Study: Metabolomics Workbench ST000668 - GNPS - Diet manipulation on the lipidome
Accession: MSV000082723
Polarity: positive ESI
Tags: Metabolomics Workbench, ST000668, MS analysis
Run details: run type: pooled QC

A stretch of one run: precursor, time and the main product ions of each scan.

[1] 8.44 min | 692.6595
mz,intensity
630.6157,100
264.2679,62
616.6020,50
648.6244,36
529.4573,27
262.2521,23
634.6083,11
692.6644,10
612.6053,9
282.2773,8
250.2515,7
59.0631,6
221.1160,6
252.2674,6
598.5883,4
515.4120,4
259.1684,4
478.3840,4
391.2786,4
436.3444,3
574.5132,3
648.5143,3

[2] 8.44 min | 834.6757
mz,intensity
834.6748,100
801.6809,76
808.5834,42
184.0725,11
808.6865,4
361.2731,4
749.5018,3
625.5117,2
448.3528,2
783.6655,2
474.3692,1
693.6165,1
749.6266,1
775.5207,1

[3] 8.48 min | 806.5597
mz,intensity
605.5460,100
341.3034,38
339.2876,36
806.5609,34
640.5821,31
604.5994,15
184.0719,8
623.5540,6
622.6067,3
313.2726,2
586.5897,2
619.5233,1
367.3208,1
264.2677,1
265.2508,1
579.5276,1
747.4801,1

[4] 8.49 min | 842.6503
mz,intensity
184.0725,100
806.5648,42
605.5451,31
640.5849,10
784.5775,8
824.6920,8
341.3054,5
185.0761,5
604.5964,4
339.2888,4
823.6957,3
782.6105,3
783.5563,3
623.5593,3
662.6368,2
806.6906,2
747.4913,2
632.6394,2
806.6522,2
837.6766,2
838.6808,1
622.6097,1

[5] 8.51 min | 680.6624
mz,intensity
680.6595,100
59.0629,97
668.6155,25
579.5302,22
605.6037,20
663.4453,18
383.3107,11
381.2990,10
623.6089,9
264.2645,9
491.4007,8
607.3874,7
668.6459,6
547.4628,6
519.4355,5
463.3768,4
633.5720,4
604.5959,4
265.2704,4
369.3373,3
282.2758,3
575.4985,3

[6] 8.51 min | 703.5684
mz,intensity
680.6617,100
703.5629,42
680.5714,27
579.5345,21
668.6184,16
663.4415,15
605.5988,14
184.0715,11
383.3163,10
264.2671,8
623.6052,8
463.3771,8
381.3035,7
668.6409,6
680.6030,6
604.5973,6
551.3226,5
495.2643,5
551.3425,4
409.3279,4
407.3148,4
680.4714,4

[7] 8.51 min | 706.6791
mz,intensity
706.6767,100
680.6609,48
703.5615,39
59.0628,33
680.5790,16
579.5356,12
184.0726,10
668.6199,8
663.4502,7
605.6041,7
381.2981,6
383.3130,5
264.2688,4
335.2150,3
435.3423,3
630.6157,3
519.4343,3
604.6004,3
265.2704,2
623.6169,2
547.4676,2
551.3263,2

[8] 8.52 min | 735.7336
mz,intensity
706.6758,100
680.6613,25
703.5634,22
680.5776,9
735.7267,8
605.5994,5
579.5332,5
663.4488,4
184.0726,4
668.6168,4
630.6118,4
706.5422,3
383.3128,3
264.2674,3
88.1131,2
706.5835,2
335.2134,2
551.3270,2
547.4627,2
704.4172,1
623.6192,1
381.3005,1

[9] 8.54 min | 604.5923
mz,intensity
236.2367,100
264.2661,68
586.5993,51
57.0736,9
250.2565,7

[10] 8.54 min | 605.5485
mz,intensity
605.5493,100
236.2377,41
264.2708,40
265.2684,11
252.2650,11
282.2858,7
250.2643,6
586.5866,5
254.2498,4
135.1173,3
264.2952,2
587.5671,2
237.2413,2
71.0862,2
247.2415,2
69.0703,1
57.0720,1
149.1506,1

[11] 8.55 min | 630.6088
mz,intensity
605.5494,100
604.5995,82
630.6140,64
264.2681,52
605.5997,41
236.2360,23
265.2700,13
586.5867,9
282.2755,8
254.2447,5
252.2649,4
605.3107,4
605.7726,4
587.5934,4
224.2396,3
237.2434,3
279.1164,3
262.2536,2
250.2532,2
223.0533,2
340.3467,2
605.4149,2

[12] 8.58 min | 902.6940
mz,intensity
837.6783,100
902.6954,71
778.6043,39
654.6127,22
184.0726,9
815.6935,5
838.6824,1

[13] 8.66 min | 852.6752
mz,intensity
852.6794,100
801.6785,75
184.0725,27
630.6163,2
793.6222,1

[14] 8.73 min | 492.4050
mz,intensity
102.1277,100
419.2370,34
60.0818,4
363.1658,3
60.0900,3

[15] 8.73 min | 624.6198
mz,intensity
624.6227,100
606.6107,57
284.2934,11
492.4026,10
363.1650,8
266.2833,4
475.3017,4
340.3556,4
302.3007,4
419.2337,4
588.5981,3
251.0475,2
256.2607,2
622.6481,2
589.5742,2
391.2671,2
167.0390,2
492.3270,2
589.5436,1
60.0476,1
307.1194,1
238.2524,1

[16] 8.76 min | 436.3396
mz,intensity
413.2642,100
149.0217,28
391.2845,16
436.3391,14
57.0744,6
167.0341,5
301.1398,4
391.3078,4
189.0231,2
413.3101,2
301.1286,2
279.1563,2
113.1311,2

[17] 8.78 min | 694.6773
mz,intensity
694.6760,100
439.3759,74
684.6183,73
661.5327,71
656.5780,65
579.5298,61
618.6094,46
59.0624,45
383.3141,25
413.2637,22
411.3434,16
495.4360,14
467.4077,13
264.2664,10
661.6150,9
631.6129,5
436.3394,5
600.6099,4
495.4586,4
369.3472,4
391.2803,3
523.4662,3

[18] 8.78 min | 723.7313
mz,intensity
369.3504,100
694.6781,47
579.5324,36
656.5776,24
684.6170,24
661.5341,24
370.3539,20
439.3731,17
618.6166,16
723.7285,11
88.1125,6
694.5331,6
413.2648,5
661.6128,5
301.2158,5
467.4057,4
411.3460,4
161.1348,4
495.4373,4
147.1158,3
705.4971,3
383.3143,3

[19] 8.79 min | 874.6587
mz,intensity
837.6783,100
874.6624,31
778.6047,26
829.7101,22
654.6107,12
815.5875,4
816.6987,2
184.0726,2

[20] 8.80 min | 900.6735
mz,intensity
900.6790,100
837.6771,39
874.6627,39
841.6044,13
778.6036,10
815.5880,7
829.7105,7
654.6140,4
816.6950,3
717.6127,2
184.0730,1
691.5934,1
787.6099,1
813.6758,1
695.6335,1

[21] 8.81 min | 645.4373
mz,intensity
645.4407,100
149.0219,23
449.3381,19
258.0330,9
149.0305,5
366.2222,3

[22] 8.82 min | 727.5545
mz,intensity
369.3507,100
698.6028,31
727.5578,30
645.4398,14
370.3535,13
663.5688,6
371.3570,6
645.5547,4
295.2258,3
161.1314,3
147.1171,3
645.6333,3
681.5767,3
293.2099,2
449.3340,2
679.6887,2
203.1801,2
367.3343,2
243.2096,2
359.2189,2
287.2739,2
175.1473,2

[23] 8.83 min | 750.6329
mz,intensity
739.6263,100
369.3505,33
727.5614,33
727.6367,15
698.6036,11
750.6335,11
645.4349,6
663.5684,5
370.3575,4
359.2200,3
371.3581,3
581.4924,2
563.4854,2
645.5541,2
739.7805,1
679.6752,1
739.5431,1
730.9489,1
88.1135,1

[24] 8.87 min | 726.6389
mz,intensity
703.5579,100
369.3505,49
726.6323,22
687.5515,15
682.5948,14
696.5897,8
335.2182,7
679.5599,5
696.6897,5
311.2206,5
184.0735,4
409.3282,4
383.3131,3
293.2142,3
465.3883,3
577.5182,3
633.6337,2
549.5004,2
687.6154,2
437.3639,2
88.1120,2
493.4259,2

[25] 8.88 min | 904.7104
mz,intensity
904.7123,100
784.5814,53
758.5651,46
184.0727,31
763.6010,19
737.6182,14
703.5637,11
726.6385,4
737.7491,3
869.7204,2
577.5194,2
682.5940,2
726.5479,2
369.3498,2
687.5589,1
631.4905,1
725.5178,1
613.4799,1
185.0767,1
489.3917,1
601.5040,1
784.6964,1

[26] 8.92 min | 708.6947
mz,intensity
708.6922,100
672.6223,33
701.5435,30
411.3448,16
59.0628,13
491.4066,11
519.4358,10
463.3759,5
547.4686,5
632.6307,4
409.3284,4
575.5004,4
435.3438,3
333.2031,2
437.3613,2
521.4542,2
465.3922,1
650.6383,1
603.5261,1
264.2672,1
691.5817,1
263.2352,1

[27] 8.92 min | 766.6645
mz,intensity
708.6924,100
708.6088,48
766.6660,17
411.3457,15
491.4081,11
519.4385,10
672.6237,9
701.5432,7
463.3770,6
547.4722,5
575.5015,5
409.3296,4
435.3459,4
632.6299,3
88.1127,3
521.4568,2
184.0729,2
437.3590,1
465.3913,1
603.5297,1
691.5851,1
708.5055,1

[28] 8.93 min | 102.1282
mz,intensity
102.1281,100
60.0466,68
60.0827,53
58.0679,3
57.0725,2
72.0818,1
53.0025,1
74.0980,1
61.0644,1

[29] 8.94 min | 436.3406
mz,intensity
413.2638,100
149.0225,52
429.3682,47
436.3394,33
391.2805,23
165.0894,22
279.0931,21
219.0557,14
195.0190,13
237.0643,11
219.0888,11
279.1518,10
177.0402,10
209.0739,9
195.0535,9
431.2737,8
237.0987,6
301.1427,5
57.0724,4
137.0953,4
177.0092,4
121.0356,4

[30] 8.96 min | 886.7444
mz,intensity
829.7082,100
786.5970,39
184.0727,29
851.7067,18
886.7380,17
762.5945,9
575.5039,3
607.5619,2
638.6401,2
642.6057,1
869.7122,1
589.4738,1
549.4882,1

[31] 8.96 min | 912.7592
mz,intensity
912.7460,100
829.7098,81
877.7255,75
786.5973,33
851.7063,30
886.7386,26
595.4680,9
762.5959,7
597.4828,6
575.4998,6
184.0717,6
601.5142,5
599.5014,4
259.2053,3
607.5605,2
573.4814,2
859.7196,2
589.4786,2
549.4848,2
571.4650,2
833.6979,2
894.7544,1

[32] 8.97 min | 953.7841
mz,intensity
917.7134,100
912.7350,34
953.7860,30
877.7206,28
829.7099,16
851.7042,6
786.5992,6
886.7339,5
597.4860,3
59.0623,3
917.5953,2
595.4600,2
599.4988,2
854.7324,2
601.5128,2
859.7177,1
575.4999,1
576.4997,1
595.4802,1

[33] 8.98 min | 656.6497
mz,intensity
632.6294,100
264.2670,54
656.6431,28
282.2768,8
614.6193,8
383.3279,7
252.2665,5
368.3836,2
602.6211,2
495.4397,1

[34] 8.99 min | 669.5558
mz,intensity
632.6284,100
656.6443,56
264.2665,37
369.3475,15
669.5539,15
614.6163,9
383.3245,8
282.2795,6
656.5792,4
634.5764,3
439.3712,3
602.6161,2
252.2664,2
368.3881,2
632.5597,1
301.2159,1
608.6301,1
370.3423,1
551.5016,1
411.3412,1

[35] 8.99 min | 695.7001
mz,intensity
632.6290,100
656.6420,34
264.2670,32
650.6395,17
369.3486,13
669.5499,11
614.6172,8
580.5320,8
282.2760,5
634.5766,5
383.3240,4
252.2650,2
602.6192,2
669.6228,2
660.6012,2
370.3440,1
88.1115,1
301.2184,1
340.2893,1
367.3316,1
439.3737,1

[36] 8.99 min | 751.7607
mz,intensity
709.5475,100
632.6286,64
709.6945,48
709.6082,23
751.7624,17
656.6442,14
650.6395,13
264.2672,11
102.1281,9
614.6217,8
580.5325,6
341.2050,6
412.3478,5
411.3419,5
576.5052,5
669.5580,4
369.3503,4
436.3477,4
660.5905,3
695.7154,3
409.3249,3
602.6207,2

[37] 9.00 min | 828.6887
mz,intensity
828.6808,100
812.6104,97
760.5770,92
184.0721,48
709.5504,19
632.6295,17
709.6971,16
751.7590,8
650.6387,4
709.6057,4
812.7198,3
656.6418,3
710.3749,3
337.2701,3
476.3821,2
580.5383,2
614.6164,2
751.5779,2
185.0761,2
656.6660,2
752.5964,2
463.3725,2

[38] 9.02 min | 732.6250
mz,intensity
647.4565,100
646.6447,17
732.6246,11
278.2836,10
664.6537,4
369.3504,3
441.2886,3
347.1749,2
591.3939,2
628.6401,2
296.2943,1
264.2696,1

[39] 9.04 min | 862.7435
mz,intensity
832.2363,100
827.7065,45
862.7427,31
355.0683,17
549.4845,11
299.0601,6
571.4683,6
599.5002,5
573.4864,4
832.5710,4
503.1051,4
545.4541,4
809.6954,3
261.2203,3
429.0876,3
415.0334,3
239.0951,3
359.0258,3
832.7104,2
373.0786,2
577.1230,2
575.4964,2

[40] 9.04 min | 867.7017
mz,intensity
867.6977,100
827.7058,43
832.2322,36
862.7411,28
549.4836,11
571.4664,6
573.4832,5
599.4972,4
545.4539,3
809.6930,3
261.2197,2
862.5997,2
184.0722,2
863.2610,2
355.0672,2
862.6595,2
575.4999,1
845.7090,1
832.5748,1
761.5845,1
862.5490,1
832.7193,1

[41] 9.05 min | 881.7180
mz,intensity
881.7120,100
867.6982,91
827.7043,16
184.0721,13
832.2337,12
862.7427,8
549.4796,3
571.4669,2
185.0765,2
573.4858,2
599.5007,1
809.6940,1
575.5012,1
545.4470,1
863.2581,1
862.5982,1

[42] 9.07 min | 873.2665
mz,intensity
873.2611,100
786.5958,53
184.0724,12
59.0627,8
815.6910,7
856.7155,4
838.6900,1
576.4707,1
814.5719,1
855.7275,1
614.4868,1
573.4438,1
785.5875,1
772.5984,1
185.0751,1
870.9602,1
577.5059,1
690.5877,1
562.4938,1
870.4529,1
855.7024,1
575.4822,1

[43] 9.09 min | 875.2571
mz,intensity
873.2616,100
875.2598,90
786.5960,61
873.7066,45
788.6093,40
184.0728,13
815.6954,10
816.5870,9
59.0629,8
787.6005,5
856.7103,5
840.7091,5
873.5247,5
872.7044,5
815.5833,3
817.6899,2
814.5697,2
578.4938,2
873.5760,2
758.5598,2
837.6740,2
774.5996,2

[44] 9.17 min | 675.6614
mz,intensity
640.6263,100
360.3512,21
675.6580,16
478.3862,5
413.2629,5
391.2828,2
658.6346,1
492.4026,1
149.0222,1

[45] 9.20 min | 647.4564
mz,intensity
640.6247,100
647.4550,66
369.3494,5
441.2885,2
279.2308,2

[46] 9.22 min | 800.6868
mz,intensity
710.6248,100
411.3443,27
493.4214,24
521.4534,21
437.3589,20
465.3918,16
549.4847,15
439.3766,12
680.6158,11
369.3496,11
577.5150,9
184.0719,6
467.4049,5
692.6288,3
88.1125,2
392.2838,2
523.4671,2
495.4369,1
391.2819,1

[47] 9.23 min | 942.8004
mz,intensity
942.8023,100
710.6263,40
800.6633,27
907.7588,13
879.7355,11
521.4526,8
493.4218,7
411.3436,7
184.0723,7
549.4832,6
855.6965,5
680.6144,5
437.3595,5
465.3887,5
439.3750,4
577.5110,3
369.3494,3
597.4852,3
599.5007,2
467.4061,2
601.5157,2
603.5250,1

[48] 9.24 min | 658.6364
mz,intensity
640.6244,100
367.3348,66
360.3509,30
149.0232,20
391.2810,15
145.1008,12
436.3418,11
159.1158,7
193.1984,5
199.1477,5
147.1166,4
133.1023,3
123.1130,3
213.1591,2
157.1014,2
173.1318,2
255.2031,2
219.2064,2
131.0894,2
143.0830,2
167.0315,2
301.2838,2

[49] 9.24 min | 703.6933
mz,intensity
703.6921,100
640.6258,82
367.3338,33
360.3503,24
184.0729,7
436.3436,5
391.2787,5
149.0227,4
159.1163,2
370.3531,1
145.1038,1
658.6122,1
241.1931,1
199.1470,1
261.2573,1
187.1519,1
161.1306,1
147.1175,1
157.1014,1
279.1634,1
193.1959,1
686.5745,1

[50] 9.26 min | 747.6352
mz,intensity
736.6404,100
519.4376,75
747.6343,52
439.3755,50
491.4085,13
547.4666,12
59.0628,12
734.6381,7
437.3588,6
575.5020,5
465.3899,5
463.3716,5
711.5589,4
493.4268,3
524.4718,2
183.1738,2
263.2360,2
723.6373,2
736.5707,2
521.4479,1
719.6093,1
549.4875,1

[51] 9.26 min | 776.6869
mz,intensity
760.5798,100
736.6395,34
747.6351,27
184.0726,26
776.6835,20
519.4388,15
439.3769,13
88.1130,9
547.4650,3
491.4037,3
575.5003,3
487.3796,3
758.1502,3
711.5658,3
463.3774,2
524.4746,2
601.5182,2
734.6457,2
573.4870,2
465.3919,2
577.5164,2
549.4873,2

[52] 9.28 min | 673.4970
mz,intensity
369.3500,100
370.3530,71
638.6115,12
360.3507,9
371.3572,9
303.2306,5
304.2332,4
161.1318,4
368.3384,3
233.2247,3
367.3380,3
175.1470,3
147.1168,3
149.1314,3
358.3388,2
135.1156,2
257.2273,2
189.1619,2
162.1336,2
203.1789,2
247.2405,2
229.1944,2

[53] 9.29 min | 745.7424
mz,intensity
741.5961,100
369.3505,88
671.5704,24
88.1132,22
696.5909,18
706.6094,12
745.7354,11
367.3350,5
688.5964,4
638.6099,3
303.2280,2
370.3555,2
672.5671,2
706.6932,2
439.3770,2
259.2404,2
243.2093,2
273.2623,1
247.2408,1
184.0721,1
257.2242,1
161.1305,1

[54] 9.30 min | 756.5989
mz,intensity
741.5977,100
369.3489,75
756.6024,71
696.5858,41
671.5771,22
745.7453,18
745.5927,11
355.2509,8
706.6094,7
367.3391,6
184.0713,4
745.7095,4
688.6026,3
243.2121,3
373.2624,3
370.3550,2
439.3730,2
303.2312,2
672.5992,2
337.2400,2
739.2213,2
673.5839,2

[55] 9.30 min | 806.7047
mz,intensity
741.5988,100
756.6030,87
777.6708,53
575.5021,51
369.3499,44
696.5834,36
184.0723,17
745.7429,15
671.5745,13
355.2487,12
88.1128,11
702.6066,10
706.6151,10
603.5394,6
521.4517,6
549.4896,5
373.2610,5
547.4713,5
397.2982,5
777.5915,4
745.6041,4
789.6583,4

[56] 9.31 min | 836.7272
mz,intensity
816.6965,100
756.6022,54
836.7261,43
184.0725,28
696.5809,16
806.6907,15
741.5950,15
575.4989,13
806.5659,12
563.4641,11
777.6696,10
537.4467,8
549.4833,6
591.4951,6
523.4700,4
355.2502,4
369.3482,4
577.5164,4
819.6960,3
185.0760,3
745.7352,3
671.5723,3

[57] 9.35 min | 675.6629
mz,intensity
640.6223,100
360.3498,64
675.6600,21
642.2756,12
658.6351,7
642.4722,6
641.6847,5
641.9075,4
642.6617,4
638.5757,4
642.0656,4
642.1050,3
642.8739,3
281.2826,2
640.4045,1

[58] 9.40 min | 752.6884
mz,intensity
664.6429,100
752.6794,85
369.3496,36
640.6229,17
88.1129,15
647.5740,6
370.3532,4
367.3336,3
664.4508,2
646.6414,2
295.2256,1
453.3843,1
296.2294,1

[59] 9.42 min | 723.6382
mz,intensity
680.6171,100
723.6345,38
711.5643,23
711.6360,14
59.0630,13
703.6954,12
703.5692,7
369.3511,6
370.3534,4
343.2224,2
552.5106,2
437.3644,1
663.4523,1
647.5746,1

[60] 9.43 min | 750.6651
mz,intensity
750.6620,100
736.6412,100
680.6141,67
577.5138,38
723.6336,33
463.3751,24
711.5605,16
437.3589,16
439.3755,15
88.1128,13
575.4983,13
453.3909,10
703.6905,9
491.4049,8
711.6344,8
519.4392,8
549.4836,6
547.4697,6
465.3925,5
561.4798,5
703.5671,5
369.3494,5
